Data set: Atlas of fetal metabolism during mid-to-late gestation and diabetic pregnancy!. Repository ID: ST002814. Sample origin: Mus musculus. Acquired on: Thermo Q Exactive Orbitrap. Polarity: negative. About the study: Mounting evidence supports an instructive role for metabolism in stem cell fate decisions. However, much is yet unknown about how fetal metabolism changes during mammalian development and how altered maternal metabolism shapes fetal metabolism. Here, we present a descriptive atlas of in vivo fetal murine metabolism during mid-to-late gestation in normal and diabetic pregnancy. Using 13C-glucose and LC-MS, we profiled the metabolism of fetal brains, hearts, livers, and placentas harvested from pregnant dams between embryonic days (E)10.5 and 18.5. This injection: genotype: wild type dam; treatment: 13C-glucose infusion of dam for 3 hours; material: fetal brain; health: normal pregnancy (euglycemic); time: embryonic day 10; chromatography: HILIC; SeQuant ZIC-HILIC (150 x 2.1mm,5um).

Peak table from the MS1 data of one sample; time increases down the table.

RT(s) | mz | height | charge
999 | 303.9088 | 1.5e5 | -
999 | 150.9612 | 1.4e5 | -
999 | 462.8671 | 1.2e5 | -
999 | 228.9463 | 1.2e5 | -
999 | 131.9665 | 1.1e5 | -
999 | 334.8745 | 1.1e5 | -
999 | 383.8881 | 1.1e5 | -
999 | 228.8834 | 1.0e5 | -
999 | 310.9344 | 9.8e4 | -
999 | 158.9429 | 9.8e4 | -
999 | 205.0059 | 7.0e4 | -
999 | 400.7829 | 7.0e4 | -
999 | 264.9076 | 6.7e4 | -
999 | 248.9961 | 6.6e4 | -
999 | 362.8905 | 6.4e4 | -
999 | 296.9184 | 6.4e4 | -
999 | 73.7258 | 6.4e4 | -
999 | 290.9319 | 5.9e4 | -
999 | 580.3112 | 5.8e4 | -
999 | 334.9219 | 5.7e4 | -
999 | 288.8870 | 5.3e4 | -
999 | 211.9518 | 5.1e4 | -
999 | 378.8730 | 4.8e4 | -
999 | 306.8969 | 4.3e4 | -
1003 | 200.9563 | 2.2e5 | -
1003 | 182.9876 | 2.0e5 | -
1003 | 122.9475 | 1.7e5 | -
1003 | 184.8996 | 1.5e5 | -
1003 | 620.7820 | 1.4e5 | -
1003 | 140.9581 | 1.4e5 | -
1003 | 184.9403 | 1.4e5 | -
1003 | 188.9270 | 1.4e5 | -
1003 | 81.9896 | 1.3e5 | -
1003 | 673.7644 | 1.3e5 | -
1003 | 100.9985 | 1.1e5 | -
1003 | 180.9599 | 1.0e5 | -
1003 | 134.9717 | 9.2e4 | -
1003 | 168.9719 | 8.9e4 | -
1003 | 122.9865 | 8.9e4 | -
1003 | 726.7461 | 8.3e4 | -
